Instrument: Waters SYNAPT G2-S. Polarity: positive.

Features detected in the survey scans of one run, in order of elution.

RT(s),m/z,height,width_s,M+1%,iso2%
60,188.091,2.1e3,4,-,-
60,196.059,2.0e3,4,-,-
60,389.166,1.2e3,6,-,-
60,280.090,1.2e3,4,-,-
60,230.103,9.2e2,5,-,-
60,304.149,8.0e2,10,-,-
60,262.091,7.5e2,5,-,-
60,214.069,5.5e2,6,-,-
60,296.079,5.2e2,14,-,-
61,244.154,4.1e3,3,-,-
61,259.165,3.7e3,3,-,-
61,104.070,3.7e3,3,-,-
61,194.081,2.8e3,3,-,-
61,407.115,2.6e3,4,-,-
61,132.102,2.3e3,4,-,-
61,270.095,1.6e3,8,-,-
61,321.081,1.0e3,13,-,-
61,156.113,9.4e2,5,-,-
61,313.052,8.6e2,3,-,-
61,333.121,5.4e2,4,-,-
62,305.089,6.4e3,4,-,-
62,126.091,5.8e3,4,-,-
62,225.123,5.6e3,4,-,-
62,223.144,5.4e3,4,-,-
62,361.208,4.4e3,3,-,-
62,270.142,3.1e3,5,-,-
62,298.092,2.1e3,4,-,-
62,179.118,1.9e3,6,-,-
62,402.144,1.8e3,3,-,-
62,340.063,1.7e3,4,-,-
62,142.098,1.0e3,4,-,-
62,202.107,6.2e2,7,-,-
62,330.041,5.0e2,12,-,-
63,146.060,5.2e3,5,-,-
63,233.113,5.2e3,5,-,-
63,237.087,3.6e3,4,-,-
63,270.109,2.5e3,3,-,-
63,107.049,1.8e3,3,-,-
63,287.073,1.3e3,7,-,-
63,332.078,1.3e3,6,-,-
63,282.133,1.3e3,6,-,-
63,348.051,1.1e3,10,-,-
63,203.049,8.6e2,8,-,-
63,314.064,7.3e2,12,-,-
63,347.095,6.4e2,8,-,-
63,383.076,6.1e2,10,-,-
63,249.053,6.0e2,5,-,-
63,129.014,4.7e2,10,-,-
64,150.055,5.5e3,5,-,-
64,151.061,4.8e3,3,-,-
64,186.076,3.7e3,5,-,-
64,154.086,3.2e3,7,-,-
64,616.257,2.8e3,5,-,-
64,267.096,2.3e3,6,-,-
64,212.053,1.9e3,6,-,-
64,348.068,1.6e3,6,-,-
64,134.027,1.3e3,9,-,-
64,126.022,5.6e2,19,-,-
64,414.197,5.1e2,4,-,-
64,472.203,5.1e2,10,-,-
65,170.093,3.5e3,5,-,-
65,416.177,1.6e3,4,-,-
65,150.103,1.1e3,4,-,-
65,159.075,9.4e2,5,-,-
65,483.121,6.4e2,9,-,-
65,214.118,4.2e2,12,-,-
65,201.124,4.2e2,6,-,-
67,127.039,8.2e3,7,-,-
67,196.097,7.6e3,5,12,-
67,108.044,6.3e3,6,-,-
67,168.065,5.2e3,6,9,-
67,158.081,5.1e3,5,-,-
67,222.079,4.9e3,5,-,-
67,132.102,4.8e3,6,-,-
67,205.053,4.4e3,5,-,-
67,310.175,2.3e3,4,-,-
67,180.065,1.7e3,7,-,-
67,259.129,1.6e3,6,-,-
67,135.055,1.1e3,6,-,-
67,159.029,8.3e2,7,-,-
67,338.091,7.9e2,7,-,-
67,172.061,4.4e2,7,-,-
68,303.112,8.0e3,9,-,-
68,195.076,6.7e3,3,-,-
68,230.114,6.2e3,3,-,-
68,110.060,4.3e3,7,-,-
68,301.139,3.9e3,6,-,-
68,302.182,3.5e3,5,-,-
68,134.060,1.6e3,7,-,-
68,375.114,1.5e3,3,-,-
68,250.074,1.5e3,6,-,-
68,283.129,1.3e3,5,-,-
68,237.018,1.1e3,5,-,-
68,243.073,8.9e2,8,-,-
68,143.034,6.6e2,5,-,-
68,273.147,5.5e2,12,-,-
68,138.018,3.7e2,9,-,-
69,145.049,8.3e3,7,-,-
69,343.161,3.6e3,4,-,-
69,100.076,3.1e3,13,-,-
69,126.055,2.3e3,7,-,-
69,244.129,2.2e3,4,-,-
69,167.032,1.8e3,4,-,-
69,143.081,1.8e3,6,-,-
69,321.081,1.4e3,10,-,-
69,347.155,1.1e3,12,-,-
69,249.134,9.4e2,4,-,-
69,231.081,6.9e2,8,-,-
69,199.021,4.8e2,12,-,-
69,283.090,4.5e2,12,-,-
69,263.106,4.3e2,9,-,-
69,180.113,4.3e2,5,-,-
70,261.099,4.3e3,6,-,-
70,301.085,3.9e3,3,-,-
70,210.075,2.7e3,4,-,-
70,208.100,2.2e3,4,-,-
70,251.102,1.5e3,4,-,-
70,508.735,1.3e3,4,-,-
70,456.711,1.2e3,3,-,-
70,224.129,1.0e3,4,-,-
70,162.093,7.5e2,10,-,-
70,146.081,6.7e2,11,-,-
70,168.030,5.8e2,7,-,-
70,469.105,4.6e2,4,-,-
70,192.065,4.4e2,9,-,-
71,175.108,8.6e3,3,-,-
71,215.139,8.0e3,4,-,-
71,258.134,7.5e3,9,-,-
71,200.103,7.4e3,5,-,-
71,148.039,7.3e3,4,-,-
71,230.139,5.0e3,7,-,-
71,115.087,4.6e3,3,-,-
71,127.123,3.9e3,4,-,-
71,171.113,2.3e3,6,-,-
71,198.124,2.3e3,6,-,-
71,453.079,2.2e3,4,-,-
71,492.253,2.1e3,5,56,-
71,302.067,1.9e3,6,-,-
71,253.082,1.8e3,4,-,-
71,204.123,1.5e3,4,-,-
71,139.087,1.2e3,4,-,-
71,462.197,8.8e2,4,-,-
71,167.118,7.4e2,8,-,-
71,197.129,7.3e2,5,-,-
71,269.161,7.0e2,4,-,-
71,164.036,6.9e2,19,-,-
71,332.110,6.4e2,4,-,-
71,111.044,6.2e2,14,-,-
71,280.115,5.6e2,5,-,-
71,152.082,5.6e2,6,-,-
72,243.043,7.9e3,4,-,-
72,307.059,7.9e3,4,-,-
72,182.080,5.3e3,5,-,-
72,271.038,3.7e3,4,-,-
72,382.150,3.7e3,5,-,-
72,193.100,3.5e3,5,-,-
72,214.017,3.4e3,4,-,-
72,146.060,2.8e3,5,-,-
72,158.118,2.6e3,9,-,-
72,186.021,2.2e3,4,-,-
72,261.054,2.2e3,5,-,-
72,285.051,1.7e3,4,-,-
72,179.081,1.3e3,6,-,-
72,206.118,1.2e3,5,-,-
72,237.087,1.2e3,8,-,-
72,318.040,1.1e3,6,-,-
72,342.118,9.3e2,4,-,-
72,305.117,7.3e2,6,-,-
72,320.145,7.2e2,7,-,-
72,407.219,6.8e2,4,-,-
72,145.105,5.9e2,14,-,-
72,229.119,5.4e2,12,-,-
72,131.003,4.5e2,12,-,-
73,198.075,8.1e3,5,13,-
73,265.085,7.7e3,4,17,-
73,294.154,4.6e3,16,-,-
73,147.046,3.3e3,4,-,-
73,152.057,3.0e3,3,-,-
73,341.047,2.5e3,4,-,-
73,156.113,2.5e3,5,-,-
73,137.060,2.2e3,3,-,-
73,242.113,2.1e3,5,-,-
73,228.087,1.7e3,4,-,-
73,219.080,1.7e3,4,-,-
73,114.055,1.5e3,12,-,-
73,327.100,1.4e3,4,-,-
73,119.016,1.3e3,5,-,-
73,198.088,1.3e3,6,-,-
73,217.065,1.3e3,13,-,-
73,284.123,8.0e2,5,-,-
73,155.118,8.0e2,4,-,-
73,295.164,7.9e2,5,-,-
73,374.145,4.0e2,5,-,-
74,192.032,7.9e3,4,-,-
74,313.150,4.4e3,5,-,-
74,240.036,4.3e3,4,-,-
74,152.034,4.2e3,7,-,-
74,166.086,3.1e3,6,-,-
74,243.080,2.9e3,8,-,-
74,260.197,2.4e3,4,-,-
74,240.086,2.1e3,6,-,-
74,185.129,2.1e3,4,-,-
74,218.102,2.1e3,5,-,-
74,348.127,1.8e3,6,-,-
74,169.061,1.8e3,13,-,-
74,262.017,1.8e3,4,-,-
74,449.228,1.3e3,4,-,-
74,501.230,9.6e2,8,-,-
74,231.141,7.1e2,8,-,-
74,146.027,5.7e2,6,-,-
74,548.255,4.9e2,5,-,-
75,254.110,7.9e3,4,-,-
75,173.092,7.6e3,4,-,-
75,127.087,6.6e3,3,-,-
75,230.114,6.0e3,3,-,-
75,232.129,5.2e3,3,-,-
75,226.069,4.7e3,5,-,-
75,343.161,3.7e3,4,-,-
75,137.046,2.5e3,6,-,-
75,214.107,2.1e3,3,-,-
75,177.032,1.8e3,4,-,-
75,225.037,1.3e3,6,-,-
75,288.102,1.2e3,6,-,-
75,389.166,8.4e2,11,-,-
76,301.139,6.3e3,12,-,-
76,184.108,4.9e3,6,-,-
76,237.123,4.7e3,6,-,-
76,159.065,2.7e3,3,-,-
76,259.136,2.1e3,6,-,-
76,477.739,1.8e3,4,-,-
76,261.146,1.8e3,3,-,-
76,110.060,1.3e3,10,-,-
76,257.149,7.2e2,6,-,-
77,456.207,7.4e3,8,24,-
77,303.039,3.0e3,5,-,-
77,166.097,2.5e3,3,-,-
77,600.261,2.5e3,8,-,-
77,183.074,2.1e3,4,-,-
77,162.103,1.4e3,4,-,-
78,168.066,6.1e3,4,-,-
78,162.022,4.1e3,5,-,-
78,265.155,3.0e3,4,-,-
78,414.198,2.3e3,8,-,-
78,181.133,2.1e3,5,-,-
78,294.105,1.1e3,7,-,-
79,180.088,3.7e3,9,-,-
79,289.088,2.3e3,6,-,-
79,315.166,1.4e3,10,-,-
79,384.187,1.1e3,9,-,-
79,618.259,1.0e3,4,-,-
79,354.080,8.5e2,7,-,-
79,422.248,8.4e2,7,-,-
80,226.119,6.3e3,5,-,-
80,265.085,6.3e3,4,-,-
80,132.011,5.3e3,5,-,-
80,233.113,5.2e3,6,-,-
80,272.124,5.0e3,5,-,-
80,322.106,4.9e3,3,-,-
80,162.055,4.7e3,5,-,-
80,195.077,4.6e3,6,-,-
80,118.086,3.8e3,5,-,-
80,240.036,3.6e3,5,-,-
80,187.108,3.4e3,5,-,-
80,362.147,3.0e3,6,-,-
80,121.065,2.3e3,5,-,-
80,288.203,2.3e3,8,-,-
80,119.049,2.2e3,5,-,-
80,134.060,2.0e3,7,-,-
80,244.129,1.8e3,6,-,-
80,316.138,1.7e3,6,-,-
80,514.734,1.4e3,5,93,-
80,217.155,1.1e3,7,-,-
80,270.144,1.0e3,13,-,-
80,430.169,9.8e2,5,-,-
80,314.123,6.4e2,10,-,-
81,201.073,7.2e3,7,-,-
81,485.235,5.4e3,5,-,-
81,161.071,5.3e3,7,-,-
81,341.083,4.7e3,4,-,-
81,176.037,4.1e3,7,-,-
81,220.063,3.2e3,9,-,-
81,399.125,3.0e3,7,-,-
81,527.245,2.8e3,5,-,-
81,357.175,2.3e3,6,-,-
81,177.055,1.7e3,5,-,-
81,399.186,1.0e3,5,-,-
81,252.088,9.6e2,11,-,-
83,217.119,8.3e3,5,-,-
83,584.266,7.7e3,5,32,-
83,195.112,6.8e3,5,-,-
83,175.108,5.9e3,4,-,-
83,269.094,5.5e3,7,31,-
83,211.108,4.7e3,8,-,-
83,167.081,4.6e3,6,-,-
83,286.177,4.3e3,5,-,-
83,130.086,3.2e3,6,-,-
83,241.119,3.1e3,6,-,-
83,185.092,3.1e3,6,-,-
83,171.113,3.1e3,10,-,-
83,167.071,2.9e3,8,-,-
83,282.119,2.9e3,7,-,-
83,132.080,2.7e3,8,-,-
83,129.103,2.5e3,5,-,-
83,194.081,2.2e3,32,-,-
83,279.095,1.7e3,7,-,-
83,223.108,1.7e3,13,-,-
83,231.080,1.6e3,11,-,-
83,308.125,1.6e3,6,-,-
83,109.028,1.6e3,9,-,-
83,434.163,1.3e3,6,-,-
83,296.111,1.2e3,6,-,-
83,165.066,1.2e3,5,-,-
83,300.119,1.2e3,6,-,-
83,148.076,1.1e3,7,-,-
84,243.043,8.3e3,5,-,-
84,196.097,7.4e3,6,-,-
84,170.081,6.0e3,5,-,-
84,251.102,5.6e3,7,-,-
84,178.086,5.6e3,5,-,-
84,174.092,5.6e3,5,-,-
84,310.176,4.6e3,8,-,-
84,217.191,4.0e3,8,-,-
84,311.160,3.5e3,11,-,-
84,180.113,3.1e3,5,-,-
84,186.022,2.9e3,7,-,-
84,342.118,2.7e3,10,-,-
84,191.081,2.5e3,6,-,-
84,144.047,2.5e3,4,-,-
84,259.129,2.4e3,10,-,-
84,261.055,2.4e3,9,-,-
84,125.071,2.3e3,11,-,-
84,284.111,1.5e3,10,-,-
84,177.066,1.3e3,8,-,-
84,240.123,1.1e3,8,-,-
84,287.123,1.1e3,10,-,-
84,403.117,7.1e2,6,-,-
85,230.102,7.7e3,4,-,-
85,598.282,6.3e3,6,36,-
85,268.165,5.3e3,9,-,-
85,198.124,4.7e3,8,-,-
85,272.112,4.6e3,5,-,-
85,289.176,3.6e3,5,-,-
85,383.194,2.8e3,4,-,-
85,286.138,2.3e3,5,-,-
85,336.120,2.1e3,5,-,-
86,212.091,8.2e3,5,-,-
86,265.122,6.6e3,4,-,-
86,553.261,6.5e3,3,-,-
86,150.058,6.1e3,4,-,-
86,179.049,5.9e3,4,-,-
86,122.060,5.8e3,4,-,-
86,315.101,5.2e3,3,-,-
86,247.108,4.6e3,5,-,-
86,213.088,4.3e3,5,-,-
86,215.139,4.3e3,8,-,-
86,349.141,2.9e3,9,-,-
86,135.092,2.6e3,8,-,-
86,298.175,2.4e3,10,-,-
86,228.033,2.2e3,5,-,-
86,186.058,1.5e3,6,-,-
86,312.191,1.0e3,6,-,-
87,160.042,8.2e3,3,-,-
87,180.102,6.2e3,4,-,-
87,296.160,5.8e3,10,-,-
87,204.069,5.1e3,4,-,-
87,328.187,4.8e3,7,-,-
87,114.066,3.5e3,7,-,-
87,245.096,3.0e3,4,-,-
87,200.092,2.8e3,5,-,-
87,294.181,2.7e3,6,-,-
87,139.039,2.4e3,7,-,-
87,333.115,2.2e3,13,-,-
87,332.170,2.0e3,5,-,-
87,261.089,1.8e3,4,-,-
87,268.136,1.7e3,8,-,-
87,111.044,1.7e3,11,-,-
87,286.128,1.1e3,7,-,-
87,250.164,1.0e3,6,-,-
88,292.118,8.5e3,3,-,-
88,156.102,8.4e3,5,-,-
88,328.139,6.9e3,4,-,-
88,244.118,6.4e3,13,-,-
88,244.062,4.9e3,5,-,-
88,331.151,3.7e3,4,-,-
88,264.123,3.4e3,6,-,-
88,149.060,3.2e3,6,-,-
88,312.156,3.1e3,6,-,-
88,222.078,2.9e3,10,-,-
88,322.177,2.9e3,5,-,-
88,238.093,2.3e3,8,-,-
88,417.186,1.6e3,14,-,-
88,345.166,1.5e3,8,-,-
88,233.092,1.2e3,16,-,-
88,303.156,9.5e2,10,-,-
88,387.178,8.5e2,10,-,-
89,323.160,7.7e3,5,-,-
89,194.118,7.3e3,5,-,-
89,271.129,7.1e3,5,-,-
89,190.087,6.1e3,5,-,-
89,256.118,5.5e3,5,-,-
